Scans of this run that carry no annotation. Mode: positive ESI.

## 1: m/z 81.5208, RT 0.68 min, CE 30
m/z (Th) & Int. \\
56.965 & 999 \\
62.024 & 50 \\
71.030 & 715 \\
79.018 & 51 \\

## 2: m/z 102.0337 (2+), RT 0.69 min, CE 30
m/z (Th) & Int. \\
51.922 & 804 \\
52.683 & 705 \\
61.200 & 815 \\
67.082 & 793 \\
70.835 & 810 \\
82.041 & 800 \\
83.456 & 848 \\
119.631 & 848 \\
119.735 & 886 \\
120.418 & 999 \\
136.169 & 729 \\
152.786 & 851 \\

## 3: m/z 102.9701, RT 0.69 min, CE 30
m/z (Th) & Int. \\
65.453 & 570 \\
69.923 & 555 \\
70.372 & 999 \\
78.076 & 655 \\

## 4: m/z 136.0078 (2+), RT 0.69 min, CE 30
m/z (Th) & Int. \\
63.254 & 395 \\
69.539 & 449 \\
70.396 & 544 \\
70.878 & 561 \\
70.965 & 504 \\
84.955 & 541 \\
84.960 & 999 \\
91.010 & 461 \\
97.425 & 598 \\
261.805 & 474 \\

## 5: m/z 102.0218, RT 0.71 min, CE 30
m/z (Th) & Int. \\
54.368 & 856 \\
82.510 & 773 \\
88.037 & 999 \\
88.287 & 988 \\

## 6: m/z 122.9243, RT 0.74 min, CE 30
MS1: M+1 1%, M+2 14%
m/z (Th) & Int. \\
51.805 & 284 \\
68.609 & 999 \\
97.424 & 860 \\
101.713 & 322 \\

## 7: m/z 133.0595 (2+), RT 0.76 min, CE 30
m/z (Th) & Int. \\
69.646 & 38 \\
70.066 & 145 \\
72.081 & 34 \\
74.024 & 999 \\
78.475 & 21 \\
87.055 & 69 \\
88.039 & 663 \\
90.091 & 35 \\
97.425 & 27 \\
116.034 & 62 \\
116.070 & 81 \\
123.079 & 27 \\
227.600 & 21 \\

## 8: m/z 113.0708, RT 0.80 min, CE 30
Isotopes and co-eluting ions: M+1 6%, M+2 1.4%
m/z (Th) & Int. \\
61.196 & 999 \\
62.378 & 923 \\
74.738 & 843 \\

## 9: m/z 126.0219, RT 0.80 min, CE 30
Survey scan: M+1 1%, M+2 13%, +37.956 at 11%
m/z (Th) & Int. \\
57.172 & 194 \\
68.725 & 999 \\
89.613 & 203 \\
96.043 & 210 \\
97.425 & 452 \\

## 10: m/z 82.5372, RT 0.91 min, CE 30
m/z (Th) & Int. \\
55.055 & 34 \\
56.965 & 47 \\
62.024 & 41 \\
71.030 & 999 \\
72.028 & 54 \\
80.035 & 311 \\
81.033 & 23 \\

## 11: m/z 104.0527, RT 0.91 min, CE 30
m/z (Th) & Int. \\
56.700 & 445 \\
60.313 & 442 \\
69.242 & 999 \\
97.424 & 765 \\

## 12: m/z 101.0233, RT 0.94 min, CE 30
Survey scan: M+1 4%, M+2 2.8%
m/z (Th) & Int. \\
55.620 & 196 \\
58.395 & 167 \\
68.226 & 999 \\
77.274 & 194 \\
94.791 & 176 \\
97.426 & 625 \\

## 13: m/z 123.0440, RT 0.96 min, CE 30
m/z (Th) & Int. \\
56.801 & 445 \\
68.800 & 999 \\
68.804 & 811 \\
69.472 & 480 \\
83.012 & 510 \\
97.118 & 516 \\
97.423 & 674 \\

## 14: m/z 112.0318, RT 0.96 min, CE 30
m/z (Th) & Int. \\
51.415 & 999 \\
53.066 & 905 \\
60.281 & 768 \\
61.273 & 960 \\
65.856 & 941 \\
70.347 & 791 \\
70.608 & 867 \\

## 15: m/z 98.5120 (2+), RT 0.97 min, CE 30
m/z (Th) & Int. \\
53.039 & 173 \\
55.019 & 73 \\
55.055 & 177 \\
56.965 & 941 \\
57.935 & 88 \\
67.510 & 94 \\
68.323 & 74 \\
69.034 & 595 \\
69.221 & 204 \\
70.066 & 659 \\
71.030 & 72 \\
71.050 & 169 \\
72.938 & 208 \\
73.510 & 72 \\
76.516 & 128 \\
79.055 & 363 \\
81.034 & 97 \\
81.070 & 999 \\
84.081 & 87 \\
87.004 & 288 \\
88.004 & 84 \\
90.948 & 98 \\
113.964 & 168 \\
115.964 & 82 \\
123.823 & 73 \\
131.974 & 85 \\
146.997 & 77 \\
195.008 & 83 \\

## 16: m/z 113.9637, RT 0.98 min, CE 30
m/z (Th) & Int. \\
62.822 & 160 \\
65.074 & 138 \\
68.180 & 999 \\
97.423 & 342 \\
103.775 & 171 \\

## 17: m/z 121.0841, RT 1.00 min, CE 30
m/z (Th) & Int. \\
53.866 & 315 \\
69.349 & 999 \\
97.425 & 487 \\

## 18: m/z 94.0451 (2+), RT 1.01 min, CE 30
m/z (Th) & Int. \\
55.055 & 86 \\
65.822 & 67 \\
67.055 & 152 \\
68.635 & 72 \\
71.030 & 999 \\
71.156 & 100 \\
71.166 & 79 \\
71.530 & 81 \\
72.028 & 90 \\
80.035 & 311 \\
82.537 & 120 \\
96.044 & 81 \\

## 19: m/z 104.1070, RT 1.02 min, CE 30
m/z (Th) & Int. \\
61.686 & 607 \\
63.839 & 781 \\
69.988 & 999 \\
89.761 & 663 \\

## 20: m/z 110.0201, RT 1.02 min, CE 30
m/z (Th) & Int. \\
63.350 & 549 \\
69.800 & 871 \\
69.803 & 672 \\
97.425 & 999 \\

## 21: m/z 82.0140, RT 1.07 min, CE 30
m/z (Th) & Int. \\
56.965 & 463 \\
62.024 & 35 \\
71.030 & 999 \\
79.018 & 30 \\
80.035 & 320 \\
82.014 & 25 \\

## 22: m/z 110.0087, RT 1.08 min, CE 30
m/z (Th) & Int. \\
53.136 & 988 \\
70.607 & 999 \\
101.281 & 905 \\

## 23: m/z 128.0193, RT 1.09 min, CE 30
m/z (Th) & Int. \\
53.320 & 723 \\
54.151 & 831 \\
70.457 & 999 \\

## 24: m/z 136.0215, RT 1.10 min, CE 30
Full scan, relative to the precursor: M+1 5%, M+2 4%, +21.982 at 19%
m/z (Th) & Int. \\
53.876 & 308 \\
62.255 & 319 \\
67.308 & 311 \\
68.397 & 295 \\
85.036 & 307 \\
91.054 & 444 \\
103.255 & 329 \\
136.022 & 999 \\

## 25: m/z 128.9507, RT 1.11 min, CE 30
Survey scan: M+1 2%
m/z (Th) & Int. \\
59.298 & 776 \\
71.990 & 999 \\
87.891 & 872 \\
117.165 & 817 \\

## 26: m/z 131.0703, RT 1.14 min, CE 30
m/z (Th) & Int. \\
67.931 & 687 \\
68.921 & 654 \\
69.894 & 760 \\
70.067 & 838 \\
86.097 & 999 \\

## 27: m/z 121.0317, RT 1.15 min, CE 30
m/z (Th) & Int. \\
50.904 & 822 \\
54.910 & 836 \\
60.973 & 952 \\
63.894 & 796 \\
67.998 & 776 \\
83.047 & 839 \\
84.059 & 699 \\
87.873 & 999 \\
91.926 & 868 \\
93.052 & 839 \\
96.125 & 956 \\
109.050 & 827 \\

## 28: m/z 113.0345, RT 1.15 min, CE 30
m/z (Th) & Int. \\
58.106 & 529 \\
63.817 & 472 \\
64.263 & 495 \\
70.014 & 999 \\
79.470 & 438 \\
110.181 & 461 \\

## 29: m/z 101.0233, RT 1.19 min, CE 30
m/z (Th) & Int. \\
70.373 & 999 \\
75.289 & 483 \\
82.359 & 537 \\

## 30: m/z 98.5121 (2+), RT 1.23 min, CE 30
m/z (Th) & Int. \\
53.039 & 80 \\
55.055 & 101 \\
55.935 & 36 \\
56.943 & 137 \\
56.965 & 32 \\
57.034 & 58 \\
57.935 & 68 \\
69.034 & 55 \\
70.066 & 120 \\
71.050 & 110 \\
71.061 & 32 \\
71.543 & 30 \\
72.938 & 194 \\
79.055 & 344 \\
81.070 & 999 \\
83.768 & 35 \\
87.004 & 40 \\
90.948 & 78 \\
94.887 & 33 \\
103.573 & 33 \\
113.964 & 68 \\
116.995 & 48 \\
131.975 & 43 \\
153.382 & 36 \\
169.925 & 34 \\

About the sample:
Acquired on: Thermo Scientific Q Exactive Plus
